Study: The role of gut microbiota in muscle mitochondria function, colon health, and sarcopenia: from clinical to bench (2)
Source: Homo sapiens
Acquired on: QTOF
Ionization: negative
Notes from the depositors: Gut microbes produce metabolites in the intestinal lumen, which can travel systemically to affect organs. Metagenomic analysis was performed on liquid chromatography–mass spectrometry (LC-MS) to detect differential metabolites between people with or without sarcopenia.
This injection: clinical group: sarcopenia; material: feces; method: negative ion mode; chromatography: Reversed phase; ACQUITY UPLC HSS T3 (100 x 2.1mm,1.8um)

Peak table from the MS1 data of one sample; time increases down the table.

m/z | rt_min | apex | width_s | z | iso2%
183.064 | 4.28 | 1.0e3 | 3 | - | -
241.122 | 4.28 | 8.0e2 | 3 | - | -
149.009 | 4.28 | 7.2e2 | 3 | - | -
439.988 | 4.28 | 6.3e2 | 3 | - | -
351.100 | 4.28 | 6.1e2 | 3 | - | -
475.963 | 4.28 | 6.0e2 | 3 | - | -
413.092 | 4.28 | 5.8e2 | 2 | - | -
477.961 | 4.28 | 5.7e2 | 2 | - | -
313.949 | 4.28 | 4.8e2 | 3 | - | -
291.902 | 4.29 | 1.0e3 | 3 | - | -
199.098 | 4.29 | 4.8e2 | 22 | - | -
400.100 | 4.29 | 4.5e2 | 3 | - | -
337.106 | 4.29 | 3.5e2 | 2 | - | -
243.030 | 4.29 | 6.1e2 | 8 | - | -
329.066 | 4.29 | 2.6e2 | 3 | - | -
448.208 | 4.30 | 1.4e3 | 7 | - | -
455.142 | 4.30 | 5.4e2 | 3 | - | -
317.149 | 4.31 | 4.6e2 | 12 | - | -
158.061 | 4.31 | 3.1e2 | 3 | - | -
404.218 | 4.31 | 2.8e2 | 3 | - | -
570.309 | 4.32 | 5.4e2 | 3 | - | -
243.124 | 4.32 | 4.3e2 | 10 | - | -
164.066 | 4.33 | 1.0e3 | 3 | - | -
356.098 | 4.33 | 9.6e2 | 2 | - | -
203.887 | 4.33 | 2.8e2 | 4 | - | -
120.076 | 4.33 | 5.8e2 | 3 | - | -
158.847 | 4.33 | 3.9e2 | 15 | - | -
201.025 | 4.34 | 3.3e2 | 8 | - | -
194.956 | 4.34 | 2.8e2 | 5 | - | -
122.894 | 4.35 | 3.9e2 | 12 | - | -
514.892 | 4.35 | 3.8e2 | 9 | - | -
343.142 | 4.36 | 4.5e2 | 2 | - | -
243.898 | 4.36 | 4.5e2 | 10 | - | -
166.866 | 4.36 | 4.5e2 | 18 | - | -
233.139 | 4.36 | 3.4e2 | 6 | - | -
85.030 | 4.37 | 1.3e3 | 3 | - | -
167.108 | 4.37 | 7.5e2 | 3 | - | -
265.075 | 4.37 | 4.8e2 | 4 | - | -
201.888 | 4.37 | 4.4e2 | 16 | - | -
259.144 | 4.37 | 3.9e2 | 2 | - | -
